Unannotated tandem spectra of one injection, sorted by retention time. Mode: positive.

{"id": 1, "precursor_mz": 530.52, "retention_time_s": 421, "mz_values": [79.34, 158.96, 196.06, 204.08, 226.95, 227.95, 228.96, 230.93, 242.93, 252.88, 255.90, 267.61, 293.16, 294.94, 352.90, 362.93, 364.97, 366.90, 379.90, 398.36, 399.36, 413.66, 418.89, 420.88, 430.91, 465.22, 477.38, 498.90, 528.21, 528.51, 528.55, 530.36, 530.40, 530.53], "intensity_values": [154, 543, 166, 135, 3237, 166, 170, 189, 181, 143, 135, 173, 158, 289, 150, 693, 135, 143, 185, 162, 154, 139, 262, 123, 505, 143, 154, 347, 143, 119, 239, 162, 108, 10000]}

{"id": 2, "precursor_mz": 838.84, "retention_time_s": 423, "mz_values": [90.98, 158.96, 161.02, 200.95, 226.95, 227.95, 259.92, 294.94, 336.92, 362.93, 430.91, 431.92, 440.94, 497.93, 498.90, 502.86, 509.57, 566.89, 567.85, 567.89, 568.89, 571.38, 572.86, 585.49, 634.87, 702.87, 703.87, 704.67, 710.41, 749.56, 769.07, 770.85, 799.32, 801.28, 835.57, 838.84], "intensity_values": [781, 2832, 835, 690, 10000, 871, 835, 962, 817, 1615, 3467, 871, 690, 1071, 3157, 708, 762, 4355, 962, 998, 1416, 853, 708, 744, 2196, 4519, 1815, 889, 726, 835, 708, 1779, 908, 708, 708, 1506]}

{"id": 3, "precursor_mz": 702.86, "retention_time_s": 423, "mz_values": [57.09, 90.98, 158.96, 226.95, 227.95, 230.94, 251.21, 276.52, 289.11, 291.20, 294.94, 345.16, 350.51, 361.14, 362.92, 363.93, 402.22, 428.88, 430.91, 431.92, 435.21, 494.56, 498.90, 536.91, 566.89, 567.90, 570.37, 634.87, 638.86, 660.65, 669.87, 699.00, 699.48, 699.77, 700.49, 702.87], "intensity_values": [609, 682, 3672, 8447, 886, 595, 595, 668, 1045, 740, 1060, 1060, 711, 769, 4993, 958, 595, 595, 10000, 871, 638, 726, 2119, 842, 1641, 856, 595, 987, 755, 624, 653, 624, 609, 711, 653, 944]}

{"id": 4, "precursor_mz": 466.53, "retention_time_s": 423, "mz_values": [158.96, 199.72, 226.95, 231.90, 242.29, 242.31, 429.90, 463.92, 464.37, 464.53, 464.75, 466.22, 466.31, 466.37, 466.53, 466.60], "intensity_values": [1177, 758, 613, 742, 581, 613, 597, 887, 871, 613, 677, 693, 629, 758, 10000, 565]}

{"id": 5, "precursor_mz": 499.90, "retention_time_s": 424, "mz_values": [48.04, 87.83, 148.02, 158.96, 226.95, 227.95, 230.93, 232.93, 294.94, 320.86, 321.87, 323.03, 362.92, 367.90, 388.86, 430.91, 434.90, 452.36, 456.84, 456.96, 460.47, 462.26, 495.57, 496.57, 497.57, 497.62], "intensity_values": [322, 447, 500, 1090, 10000, 617, 313, 393, 322, 420, 429, 357, 1385, 313, 715, 804, 322, 331, 518, 402, 357, 331, 590, 4041, 2252, 340]}

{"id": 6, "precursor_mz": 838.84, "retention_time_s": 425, "mz_values": [158.97, 162.94, 184.69, 226.95, 228.95, 242.92, 292.96, 294.94, 336.93, 362.93, 364.94, 402.38, 430.91, 494.56, 498.90, 498.97, 514.40, 517.26, 540.26, 566.89, 568.91, 593.41, 600.68, 617.46, 634.87, 645.58, 702.86, 703.87, 704.88, 715.78, 737.81, 770.82, 771.85, 793.67, 800.94, 838.83], "intensity_values": [594, 476, 616, 10000, 1578, 530, 551, 1438, 519, 1254, 594, 476, 2939, 422, 2832, 540, 422, 486, 432, 3135, 443, 443, 422, 443, 876, 411, 2583, 573, 454, 432, 465, 638, 432, 411, 454, 530]}

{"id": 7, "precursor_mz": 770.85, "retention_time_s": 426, "mz_values": [147.12, 158.96, 170.97, 189.16, 215.16, 226.95, 227.00, 227.95, 232.89, 260.19, 262.86, 284.96, 349.14, 362.86, 362.92, 370.15, 381.29, 417.01, 430.91, 431.91, 437.15, 473.07, 474.07, 495.57, 497.22, 498.90, 529.28, 543.14, 566.89, 634.87, 672.93, 702.86, 767.60, 768.33, 770.68, 770.86], "intensity_values": [1193, 2576, 620, 684, 636, 10000, 715, 588, 731, 668, 684, 588, 699, 747, 1335, 588, 668, 1160, 4802, 922, 652, 1797, 684, 636, 763, 2480, 604, 604, 3372, 2878, 636, 699, 731, 604, 652, 826]}

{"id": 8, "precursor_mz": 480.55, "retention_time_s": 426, "mz_values": [142.06, 173.07, 207.96, 226.95, 244.93, 256.26, 257.27, 270.31, 369.82, 382.17, 413.20, 441.12, 441.30, 442.30, 474.29, 478.24, 480.55, 480.73], "intensity_values": [423, 414, 324, 360, 387, 378, 351, 378, 333, 387, 360, 378, 783, 450, 396, 351, 10000, 360]}

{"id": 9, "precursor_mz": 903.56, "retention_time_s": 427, "mz_values": [158.96, 159.30, 163.85, 226.95, 277.17, 294.94, 344.98, 362.92, 364.92, 388.84, 393.27, 430.91, 431.90, 439.52, 492.26, 498.90, 500.96, 503.28, 504.23, 563.27, 566.88, 567.88, 608.26, 625.26, 634.87, 636.88, 661.29, 702.86, 770.84, 771.83, 827.77, 838.83, 879.55, 885.56, 901.20, 903.56], "intensity_values": [1873, 773, 869, 10000, 706, 1357, 719, 3242, 665, 665, 583, 1804, 746, 611, 651, 1017, 597, 828, 597, 624, 1140, 1017, 706, 746, 1750, 611, 1398, 882, 1913, 583, 679, 665, 611, 760, 760, 1547]}

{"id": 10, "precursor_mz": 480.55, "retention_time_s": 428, "mz_values": [87.60, 226.95, 242.28, 243.30, 256.27, 256.30, 352.36, 353.10, 439.13, 443.59, 445.47, 462.50, 477.25, 478.23, 478.27, 478.50, 478.72, 480.54, 480.67], "intensity_values": [487, 360, 409, 370, 399, 409, 389, 419, 506, 448, 389, 428, 399, 1130, 555, 555, 351, 10000, 370]}

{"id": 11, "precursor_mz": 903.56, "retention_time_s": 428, "mz_values": [137.03, 158.96, 226.95, 242.93, 294.94, 297.98, 338.95, 351.83, 358.13, 362.92, 430.91, 430.95, 459.21, 473.22, 488.25, 498.90, 515.23, 520.24, 530.51, 537.26, 538.25, 565.23, 566.89, 606.31, 625.26, 626.26, 634.87, 702.86, 702.92, 770.85, 830.80, 847.26, 899.22, 900.72, 901.64, 903.55], "intensity_values": [969, 2991, 10000, 969, 1567, 969, 866, 845, 928, 1443, 2268, 907, 969, 1299, 845, 1959, 1072, 804, 1010, 1052, 1052, 2000, 1176, 1072, 1320, 1031, 3362, 2949, 969, 2268, 887, 866, 845, 1443, 969, 1382]}

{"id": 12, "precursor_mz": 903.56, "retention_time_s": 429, "mz_values": [148.49, 158.96, 226.95, 227.95, 229.46, 262.04, 262.91, 362.92, 393.30, 395.33, 430.91, 431.92, 481.56, 498.90, 503.24, 509.40, 522.59, 523.60, 537.25, 539.44, 558.24, 567.87, 581.07, 593.26, 606.27, 607.26, 612.26, 625.26, 634.88, 661.31, 696.35, 702.87, 703.86, 770.84, 857.72, 903.56], "intensity_values": [748, 2053, 10000, 921, 691, 921, 787, 3225, 710, 787, 748, 1267, 729, 1516, 710, 825, 941, 806, 2323, 787, 1152, 902, 864, 959, 1036, 959, 768, 1862, 2399, 806, 768, 4358, 806, 1689, 768, 3513]}

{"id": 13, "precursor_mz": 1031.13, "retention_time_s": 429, "mz_values": [200.95, 226.95, 227.95, 242.93, 292.27, 368.85, 415.95, 455.23, 473.17, 483.77, 494.56, 498.04, 518.49, 522.59, 522.66, 522.73, 523.60, 524.60, 530.53, 638.53, 714.83, 719.85, 728.74, 829.78, 829.92, 845.85, 848.33, 921.30, 961.79, 965.41, 967.40, 987.80, 990.24, 992.79, 1011.97, 1031.10], "intensity_values": [763, 1080, 1653, 784, 911, 805, 869, 911, 805, 847, 2288, 847, 932, 10000, 869, 826, 5552, 1420, 2563, 826, 805, 805, 826, 826, 953, 911, 847, 1144, 826, 784, 953, 953, 953, 890, 932, 784]}

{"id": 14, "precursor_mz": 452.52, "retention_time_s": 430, "mz_values": [144.98, 176.00, 213.50, 226.95, 228.27, 230.93, 249.99, 254.28, 259.02, 260.02, 276.67, 314.98, 350.80, 351.24, 352.79, 365.45, 371.15, 382.19, 430.90, 449.77, 450.24, 450.30, 450.39, 450.44, 450.50, 450.75, 452.30, 452.39, 452.52, 452.65, 452.77], "intensity_values": [297, 297, 274, 563, 525, 334, 312, 365, 433, 297, 365, 289, 320, 304, 281, 563, 289, 297, 320, 471, 266, 441, 289, 266, 274, 418, 433, 297, 10000, 297, 433]}

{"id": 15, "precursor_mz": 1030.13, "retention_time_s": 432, "mz_values": [158.96, 159.01, 218.55, 226.95, 242.93, 273.18, 285.07, 294.94, 335.29, 348.98, 352.83, 362.92, 363.92, 420.79, 420.89, 430.92, 458.44, 494.56, 495.58, 508.56, 509.55, 520.56, 520.58, 522.49, 522.60, 523.60, 524.60, 602.84, 846.82, 896.75, 920.66, 957.23, 958.61, 964.80, 1026.75, 1027.68], "intensity_values": [623, 636, 555, 3411, 690, 541, 663, 663, 649, 595, 582, 961, 677, 609, 595, 663, 623, 1610, 514, 501, 514, 582, 798, 568, 10000, 3816, 812, 541, 541, 568, 501, 501, 501, 609, 663, 731]}

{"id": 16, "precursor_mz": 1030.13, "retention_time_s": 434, "mz_values": [216.92, 226.95, 242.92, 301.19, 324.95, 362.93, 364.57, 426.30, 430.91, 437.19, 494.57, 495.57, 498.90, 519.53, 520.19, 520.60, 521.50, 521.57, 522.54, 522.60, 523.60, 524.53, 524.60, 530.86, 554.26, 704.88, 707.51, 822.77, 876.81, 890.05, 894.79, 923.89, 971.41, 981.99, 1025.72, 1027.73], "intensity_values": [726, 2032, 758, 968, 742, 1903, 855, 790, 1548, 613, 1451, 710, 565, 661, 661, 597, 597, 597, 661, 10000, 6387, 629, 1274, 677, 790, 661, 790, 645, 677, 661, 661, 774, 629, 597, 1113, 823]}

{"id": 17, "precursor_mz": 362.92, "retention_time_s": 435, "mz_values": [69.28, 90.98, 158.96, 226.95, 227.00, 227.95, 295.09, 321.14, 361.14, 361.23, 363.24], "intensity_values": [306, 341, 6616, 10000, 370, 320, 341, 363, 313, 412, 1166]}

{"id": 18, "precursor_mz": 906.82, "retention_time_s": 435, "mz_values": [158.96, 200.95, 226.95, 228.96, 267.97, 294.94, 301.18, 328.36, 330.25, 362.93, 363.93, 430.91, 460.83, 498.90, 499.11, 503.23, 512.86, 515.84, 520.24, 565.24, 566.89, 575.27, 608.88, 625.31, 626.28, 631.25, 702.86, 706.72, 770.85, 771.86, 772.89, 822.85, 838.84, 863.89, 903.59, 904.56], "intensity_values": [1570, 701, 10000, 732, 686, 1067, 656, 656, 975, 2225, 1295, 2576, 640, 854, 778, 640, 656, 778, 1036, 747, 1356, 793, 640, 656, 1128, 671, 3337, 686, 2683, 869, 732, 717, 1311, 762, 1174, 1372]}

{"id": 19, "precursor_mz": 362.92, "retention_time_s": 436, "mz_values": [89.09, 101.15, 158.96, 159.97, 183.24, 226.95, 227.95, 245.55, 263.15, 286.31, 287.12, 293.16, 310.31, 360.32, 362.69, 363.19, 363.24], "intensity_values": [506, 396, 7217, 712, 316, 10000, 530, 403, 309, 301, 332, 593, 316, 316, 388, 364, 403]}

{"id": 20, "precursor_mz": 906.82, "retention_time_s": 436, "mz_values": [132.87, 158.96, 226.95, 294.94, 296.69, 362.93, 364.93, 402.39, 430.91, 466.87, 494.56, 495.57, 498.90, 538.26, 555.23, 558.86, 565.24, 566.89, 567.89, 569.25, 622.57, 629.20, 634.88, 635.88, 690.34, 700.80, 702.86, 703.01, 703.86, 704.87, 770.85, 838.84, 863.80, 874.07, 903.57, 904.57], "intensity_values": [947, 2913, 10000, 1404, 859, 1351, 825, 877, 2263, 912, 965, 719, 2123, 1456, 719, 825, 702, 1404, 1176, 912, 895, 719, 2791, 1210, 702, 789, 3738, 737, 930, 1210, 1895, 2228, 807, 754, 1263, 1772]}

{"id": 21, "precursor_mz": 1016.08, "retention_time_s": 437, "mz_values": [158.96, 175.96, 226.95, 229.24, 244.93, 270.98, 336.92, 362.93, 426.20, 446.90, 456.83, 479.32, 494.56, 495.57, 498.89, 502.89, 508.55, 509.55, 510.56, 522.64, 566.93, 608.89, 624.89, 634.91, 635.88, 651.74, 672.43, 719.88, 736.85, 840.80, 920.74, 957.21, 1011.73, 1012.75, 1013.77, 1016.09], "intensity_values": [975, 931, 2705, 953, 1064, 1042, 1420, 953, 975, 1020, 931, 1263, 2883, 1530, 909, 909, 10000, 3726, 1241, 1331, 1020, 1042, 909, 1042, 1064, 1020, 1131, 909, 909, 998, 1086, 998, 931, 2395, 2417, 1309]}

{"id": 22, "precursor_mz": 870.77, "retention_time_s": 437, "mz_values": [140.36, 152.45, 158.97, 174.94, 200.95, 216.93, 226.95, 227.95, 228.95, 231.94, 242.92, 243.94, 294.94, 329.23, 340.29, 347.23, 362.92, 363.94, 365.35, 381.36, 397.03, 420.83, 430.92, 447.90, 498.91, 566.89, 593.27, 702.86, 703.88, 716.01, 718.73, 779.77, 830.29, 832.30, 867.59, 868.57], "intensity_values": [995, 905, 1199, 928, 995, 883, 10000, 1041, 1063, 928, 883, 905, 1041, 883, 883, 883, 4797, 1018, 1086, 1267, 1177, 1041, 2217, 995, 2172, 2150, 1538, 1832, 1018, 973, 928, 1154, 1267, 1968, 1086, 1199]}

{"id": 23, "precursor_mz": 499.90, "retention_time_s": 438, "mz_values": [158.96, 184.89, 226.88, 226.95, 227.96, 229.31, 247.92, 252.87, 255.29, 294.94, 298.93, 316.96, 320.86, 362.92, 388.85, 430.08, 430.91, 431.91, 468.29, 496.57, 497.34, 497.38, 497.58, 497.81], "intensity_values": [2710, 1439, 494, 10000, 420, 473, 431, 399, 410, 515, 399, 410, 410, 2688, 399, 588, 767, 441, 525, 2668, 420, 557, 1765, 410]}

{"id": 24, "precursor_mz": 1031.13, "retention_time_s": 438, "mz_values": [109.13, 158.96, 187.15, 216.93, 226.95, 269.97, 294.94, 319.23, 352.89, 362.93, 420.88, 432.82, 476.16, 494.57, 496.58, 521.50, 522.60, 522.66, 523.07, 523.60, 523.70, 524.61, 528.57, 528.79, 530.52, 536.63, 571.05, 573.48, 692.85, 754.52, 771.58, 820.46, 825.84, 924.27, 933.34, 1003.80], "intensity_values": [991, 1509, 1056, 1293, 3232, 1121, 776, 948, 927, 1681, 1035, 862, 840, 1768, 905, 776, 10000, 1315, 948, 2866, 970, 1768, 948, 840, 2069, 991, 1293, 862, 819, 1013, 840, 884, 1229, 905, 948, 884]}

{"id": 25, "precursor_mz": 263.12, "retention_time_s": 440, "mz_values": [170.96, 182.95, 190.98, 197.02, 205.11, 205.15, 240.60, 242.86, 255.19, 261.02, 261.13, 261.18, 263.07, 263.12, 263.20], "intensity_values": [555, 555, 1289, 525, 585, 540, 704, 540, 570, 495, 2969, 540, 750, 10000, 630]}

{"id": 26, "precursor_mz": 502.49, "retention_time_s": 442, "mz_values": [116.05, 144.08, 158.96, 163.94, 184.89, 226.95, 227.88, 227.95, 228.96, 249.15, 263.12, 294.93, 298.96, 309.32, 312.01, 320.86, 322.87, 362.93, 363.93, 364.94, 366.90, 388.85, 388.97, 430.91, 431.91, 432.02, 437.17, 467.28, 467.79, 499.35, 500.40, 500.52, 500.58, 502.38, 502.49, 502.85], "intensity_values": [290, 479, 1327, 297, 341, 2393, 384, 500, 515, 326, 312, 450, 609, 297, 290, 464, 290, 377, 522, 290, 355, 377, 355, 319, 297, 384, 297, 312, 290, 297, 297, 986, 305, 624, 10000, 319]}

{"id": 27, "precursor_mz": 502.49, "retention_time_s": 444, "mz_values": [65.70, 90.98, 158.96, 159.98, 160.00, 184.90, 185.90, 191.03, 223.16, 226.95, 227.95, 242.93, 293.13, 299.10, 301.18, 320.86, 322.86, 362.93, 364.93, 430.91, 460.54, 499.36, 500.30, 500.38, 500.52, 502.35, 502.49, 502.63], "intensity_values": [447, 548, 1276, 447, 559, 626, 570, 526, 459, 1287, 414, 559, 447, 414, 380, 459, 436, 291, 392, 392, 403, 336, 515, 481, 1320, 772, 10000, 403]}

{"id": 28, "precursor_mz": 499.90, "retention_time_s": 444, "mz_values": [102.24, 144.93, 147.19, 158.96, 182.89, 184.89, 200.11, 226.95, 227.09, 227.95, 228.97, 229.54, 242.90, 294.94, 320.86, 357.14, 362.92, 388.84, 393.49, 430.91, 432.81, 434.88, 474.89, 483.53, 495.57, 496.57, 497.57, 498.29, 499.52, 499.58], "intensity_values": [420, 370, 361, 1814, 336, 529, 353, 10000, 403, 361, 370, 302, 361, 739, 596, 462, 1234, 714, 370, 579, 370, 319, 327, 311, 344, 2712, 1730, 319, 302, 327]}

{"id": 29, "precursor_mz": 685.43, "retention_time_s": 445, "mz_values": [226.95, 430.91, 496.29, 502.89, 522.59, 526.33, 542.95, 599.38, 620.22, 664.45, 665.46, 682.65, 683.37, 685.34, 685.43, 685.61, 685.68], "intensity_values": [138, 105, 57, 59, 68, 57, 55, 58, 54, 125, 71, 73, 51, 65, 10000, 76, 53]}

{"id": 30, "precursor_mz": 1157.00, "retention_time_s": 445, "mz_values": [158.96, 226.95, 266.91, 352.89, 362.93, 430.91, 431.92, 447.90, 490.06, 492.53, 494.56, 494.65, 495.49, 495.57, 495.64, 496.57, 497.57, 498.90, 507.08, 507.13, 566.93, 603.49, 678.17, 686.73, 693.75, 903.55, 906.83, 980.90, 1020.73, 1085.31, 1086.67, 1093.28, 1107.18, 1128.75, 1157.02], "intensity_values": [527, 1743, 486, 486, 568, 622, 662, 540, 486, 473, 10000, 568, 703, 4500, 419, 1716, 324, 825, 486, 486, 514, 540, 581, 568, 622, 514, 540, 838, 608, 486, 527, 527, 540, 500, 1973]}

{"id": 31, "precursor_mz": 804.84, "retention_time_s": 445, "mz_values": [136.11, 137.10, 139.10, 141.10, 146.12, 147.11, 156.98, 158.96, 187.08, 226.71, 226.95, 228.96, 242.92, 259.91, 294.93, 313.90, 362.92, 363.93, 430.91, 436.83, 472.92, 495.57, 498.89, 500.93, 502.52, 566.89, 586.45, 634.86, 647.98, 677.70, 701.30, 702.86, 718.72, 735.66, 764.23, 804.71], "intensity_values": [855, 740, 773, 872, 10000, 1908, 806, 1135, 855, 806, 2910, 641, 839, 691, 674, 641, 2976, 757, 3833, 625, 855, 641, 1266, 691, 1102, 1201, 740, 1497, 691, 641, 740, 1464, 740, 1118, 658, 3372]}

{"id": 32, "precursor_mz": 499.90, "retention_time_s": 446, "mz_values": [63.88, 79.12, 94.29, 158.96, 159.97, 184.89, 226.91, 226.95, 227.96, 230.93, 244.30, 294.94, 296.93, 305.13, 320.85, 321.86, 361.06, 362.92, 364.93, 419.37, 430.91, 436.89, 456.98, 495.56, 496.57, 496.70, 496.80, 497.30, 497.51, 497.58, 497.83, 498.31, 499.58, 499.82], "intensity_values": [374, 426, 364, 2878, 385, 478, 530, 10000, 582, 572, 385, 790, 395, 509, 385, 426, 457, 2286, 572, 374, 738, 447, 613, 405, 3711, 364, 457, 405, 374, 1299, 489, 385, 405, 478]}

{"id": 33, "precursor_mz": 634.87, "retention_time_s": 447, "mz_values": [48.47, 51.49, 59.55, 90.98, 101.86, 132.27, 156.98, 157.00, 158.96, 159.97, 163.56, 226.95, 286.72, 294.94, 352.79, 362.93, 363.93, 389.91, 422.88, 430.91, 431.92, 485.36, 498.90, 498.93, 500.08, 506.57, 539.58, 566.87, 566.91, 568.91, 590.87, 631.43, 631.49, 634.88], "intensity_values": [828, 602, 557, 1099, 572, 542, 572, 587, 4653, 572, 542, 10000, 542, 1144, 542, 5107, 406, 632, 542, 6279, 1099, 527, 1476, 587, 587, 602, 557, 858, 693, 482, 632, 1220, 542, 994]}

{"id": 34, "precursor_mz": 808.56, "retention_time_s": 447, "mz_values": [52.54, 86.11, 110.75, 125.06, 146.12, 147.09, 147.12, 149.11, 158.96, 226.95, 227.95, 249.15, 294.94, 326.35, 362.93, 368.11, 430.91, 566.88, 575.42, 770.84, 804.72], "intensity_values": [426, 338, 412, 368, 10000, 632, 1890, 382, 309, 1780, 640, 323, 331, 302, 1022, 323, 390, 382, 316, 500, 375]}

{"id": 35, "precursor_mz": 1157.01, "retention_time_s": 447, "mz_values": [226.95, 494.57, 495.57, 496.57, 770.85, 1157.01], "intensity_values": [710, 10000, 4697, 833, 358, 1025]}

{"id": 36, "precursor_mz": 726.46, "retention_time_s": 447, "mz_values": [685.43, 686.44, 687.44], "intensity_values": [10000, 4634, 1278]}

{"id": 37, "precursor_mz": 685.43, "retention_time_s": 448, "mz_values": [685.54], "intensity_values": [10000]}

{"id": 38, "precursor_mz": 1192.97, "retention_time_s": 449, "mz_values": [98.15, 158.99, 226.99, 301.25, 332.74, 362.98, 404.98, 420.95, 430.98, 444.93, 499.06, 515.98, 522.69, 523.67, 586.01, 608.97, 662.46, 685.54, 685.89, 686.54, 686.62, 687.18, 687.54, 724.91, 794.99, 813.95, 860.71, 986.89, 995.47, 1023.89, 1058.98, 1100.88, 1141.04, 1152.88, 1156.83, 1193.15], "intensity_values": [708, 781, 1942, 962, 798, 1107, 726, 708, 889, 671, 1053, 708, 708, 889, 744, 798, 1071, 10000, 762, 4810, 781, 708, 1488, 908, 817, 744, 726, 798, 835, 1107, 853, 781, 762, 708, 708, 1451]}

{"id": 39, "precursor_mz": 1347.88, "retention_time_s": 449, "mz_values": [140.01, 226.98, 294.99, 362.98, 409.11, 437.26, 508.59, 566.98, 592.91, 634.96, 635.98, 681.92, 685.54, 685.69, 686.15, 686.54, 686.91, 687.55, 688.53, 688.57, 690.16, 694.94, 703.55, 803.00, 865.87, 1007.86, 1020.11, 1107.39, 1116.97, 1173.90, 1211.94, 1256.20, 1284.37, 1301.35, 1337.41, 1348.10], "intensity_values": [436, 1599, 509, 654, 395, 374, 498, 332, 384, 592, 395, 395, 10000, 893, 374, 4319, 467, 820, 353, 332, 415, 457, 384, 436, 384, 363, 395, 363, 457, 374, 395, 467, 498, 384, 384, 1548]}

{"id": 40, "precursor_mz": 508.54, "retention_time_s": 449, "mz_values": [61.76, 144.95, 228.27, 242.96, 256.30, 257.31, 270.35, 284.33, 301.23, 301.33, 309.05, 312.37, 326.40, 362.98, 368.56, 372.24, 423.85, 439.22, 447.99, 451.95, 476.27, 490.61, 493.59, 506.60, 506.64, 508.62], "intensity_values": [277, 197, 289, 222, 1520, 1003, 302, 234, 265, 283, 228, 277, 203, 234, 289, 234, 246, 185, 265, 240, 277, 271, 246, 172, 314, 10000]}

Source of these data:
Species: Cyanobacteria
Mass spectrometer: maXis
Preparation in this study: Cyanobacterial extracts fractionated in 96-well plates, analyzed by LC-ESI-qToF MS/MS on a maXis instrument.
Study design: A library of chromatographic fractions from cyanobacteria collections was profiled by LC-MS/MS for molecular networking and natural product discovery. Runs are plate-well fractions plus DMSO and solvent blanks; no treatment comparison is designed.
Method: LC-ESI-qToF MS/MS, maXis
Title: Cyanobacteria
MassIVE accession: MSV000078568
